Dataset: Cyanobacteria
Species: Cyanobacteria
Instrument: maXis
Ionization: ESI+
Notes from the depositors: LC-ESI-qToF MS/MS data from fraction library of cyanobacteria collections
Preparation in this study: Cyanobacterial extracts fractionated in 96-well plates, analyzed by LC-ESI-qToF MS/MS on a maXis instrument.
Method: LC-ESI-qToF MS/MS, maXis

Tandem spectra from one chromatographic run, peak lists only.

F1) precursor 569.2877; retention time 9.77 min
'177.116','21';
'226.953','100';
'362.923','27';
'364.889','22';
'430.911','23';
'456.326','17';
'458.932','19';
'498.891','19';
'531.222','21';
'531.405','19'

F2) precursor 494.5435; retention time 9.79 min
'226.946','100';
'242.282','54';
'270.326','43';
'310.728','37';
'328.234','45';
'362.933','54';
'406.208','41';
'491.169','37';
'492.553','50';
'492.780','34'

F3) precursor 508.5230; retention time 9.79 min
'166.086','90';
'226.949','62';
'256.261','100';
'280.133','65';
'302.313','68';
'373.210','63';
'438.239','76';
'499.848','61';
'505.310','61';
'506.277','66'

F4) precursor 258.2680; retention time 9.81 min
'142.124','78';
'146.088','84';
'189.160','74';
'195.827','100';
'208.173','82';
'215.128','92';
'239.152','82';
'256.084','80';
'256.189','98';
'256.269','86'

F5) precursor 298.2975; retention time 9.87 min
'184.890','67';
'185.887','69';
'195.120','73';
'209.958','67';
'213.009','80';
'244.220','78';
'252.163','100';
'257.242','73';
'259.286','73';
'283.190','80'

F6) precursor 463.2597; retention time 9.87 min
'165.098','82';
'226.950','70';
'242.283','70';
'318.695','66';
'328.234','58';
'378.183','57';
'389.213','100';
'393.224','99';
'395.220','69';
'422.205','60'

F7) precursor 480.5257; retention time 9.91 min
'154.944','38';
'186.161','42';
'256.259','100';
'270.310','70';
'289.190','46';
'312.324','39';
'341.352','38';
'347.881','37';
'437.319','45';
'446.806','40'

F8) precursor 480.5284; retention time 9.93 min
'258.280','91';
'311.181','87';
'343.149','86';
'373.202','95';
'389.220','100';
'415.131','84';
'416.218','86';
'439.023','89';
'442.296','87';
'446.292','91'

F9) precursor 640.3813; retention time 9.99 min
'133.085','62';
'189.163','66';
'226.946','93';
'284.266','68';
'288.919','74';
'369.841','81';
'400.906','60';
'435.032','71';
'583.885','66';
'637.397','100'

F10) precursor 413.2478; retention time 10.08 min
'75.884','34';
'111.113','35';
'163.907','37';
'226.952','42';
'275.115','32';
'288.872','39';
'297.274','31';
'301.139','36';
'410.467','100';
'411.470','70'

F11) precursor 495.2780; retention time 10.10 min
'221.892','23';
'226.950','100';
'361.794','24';
'362.927','42';
'413.272','41';
'414.271','52';
'463.266','24';
'482.150','26';
'492.545','49';
'493.557','28'

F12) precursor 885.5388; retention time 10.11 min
'302.145','4';
'413.265','46';
'414.271','8';
'466.543','4';
'493.560','4';
'494.563','59';
'495.299','100';
'495.567','24';
'496.301','23';
'497.306','4'

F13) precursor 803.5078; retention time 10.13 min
'133.982','5';
'158.967','7';
'226.948','13';
'301.145','13';
'321.868','5';
'410.472','8';
'413.266','100';
'414.267','32';
'415.271','9';
'803.501','6'

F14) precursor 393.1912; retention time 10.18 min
'90.975','81';
'132.991','83';
'149.022','81';
'167.039','78';
'226.951','75';
'242.254','75';
'249.121','100';
'268.996','66';
'391.233','70';
'391.311','93'

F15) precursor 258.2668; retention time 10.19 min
'94.910','90';
'120.981','98';
'123.118','77';
'160.803','100';
'240.276','85';
'256.268','81';
'256.295','100'

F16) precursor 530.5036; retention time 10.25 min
'158.964','100';
'214.125','64';
'294.949','62';
'366.042','64';
'417.140','70';
'455.217','64';
'458.241','66';
'494.832','73';
'497.307','75';
'528.380','63'

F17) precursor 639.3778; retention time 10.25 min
'226.949','100';
'284.269','59';
'326.067','55';
'404.917','59';
'408.397','48';
'438.168','52';
'469.924','55';
'550.272','84';
'569.309','64';
'582.576','48'

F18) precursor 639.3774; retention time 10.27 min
'158.971','28';
'174.935','27';
'175.180','27';
'209.110','34';
'226.949','100';
'294.931','35';
'312.323','30';
'362.938','27';
'569.314','61';
'623.505','29'

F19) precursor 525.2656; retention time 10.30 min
'120.985','30';
'182.903','29';
'252.877','35';
'275.905','32';
'320.863','39';
'355.157','29';
'461.215','29';
'522.588','98';
'523.282','41';
'523.597','100'

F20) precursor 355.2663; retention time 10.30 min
'133.009','7';
'191.079','6';
'205.100','7';
'218.081','6';
'245.125','6';
'287.177','6';
'314.187','100';
'315.192','19';
'316.185','19';
'329.204','7'

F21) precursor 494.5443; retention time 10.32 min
'80.996','28';
'158.961','35';
'226.949','100';
'242.284','37';
'362.944','26';
'403.805','33';
'421.277','24';
'427.277','47';
'491.266','26';
'492.548','66'

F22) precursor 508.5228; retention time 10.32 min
'116.050','69';
'238.899','65';
'242.283','65';
'256.260','79';
'284.290','100';
'284.344','85';
'302.957','68';
'371.183','67';
'437.229','85';
'506.564','89'

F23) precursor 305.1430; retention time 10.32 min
'90.979','31';
'139.110','37';
'162.911','36';
'214.884','40';
'219.846','28';
'223.893','30';
'226.129','28';
'303.103','30';
'303.139','100';
'303.168','32'

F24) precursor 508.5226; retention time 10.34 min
'122.096','31';
'226.952','49';
'256.262','100';
'284.292','74';
'304.970','40';
'306.898','31';
'308.899','35';
'506.304','28';
'506.517','30';
'506.564','39'

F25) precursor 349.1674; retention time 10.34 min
'201.152','91';
'203.039','66';
'208.024','66';
'285.244','59';
'307.879','63';
'334.925','70';
'347.133','75';
'347.161','100';
'347.376','91'

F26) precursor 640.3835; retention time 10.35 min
'203.173','81';
'226.955','100';
'249.140','72';
'283.268','71';
'286.105','86';
'361.113','71';
'366.961','86';
'570.299','97';
'636.917','72';
'637.398','88'

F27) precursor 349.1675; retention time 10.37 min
'111.090','89';
'184.879','77';
'195.835','72';
'199.175','100';
'204.101','74';
'280.893','91';
'306.090','75';
'318.172','77';
'333.320','95';
'347.180','79'

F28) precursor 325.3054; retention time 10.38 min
'158.966','6';
'166.168','6';
'174.951','6';
'189.098','10';
'191.057','6';
'242.252','8';
'266.274','7';
'284.293','100';
'285.294','19';
'286.300','5'

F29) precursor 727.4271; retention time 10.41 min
'200.968','53';
'226.949','57';
'229.138','46';
'252.876','70';
'366.128','46';
'456.836','69';
'524.838','100';
'660.802','46';
'685.430','91';
'725.544','47'

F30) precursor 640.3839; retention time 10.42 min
'106.864','81';
'136.122','57';
'226.955','100';
'255.229','83';
'261.132','63';
'304.977','83';
'428.288','57';
'455.272','63';
'473.306','60';
'571.294','79'
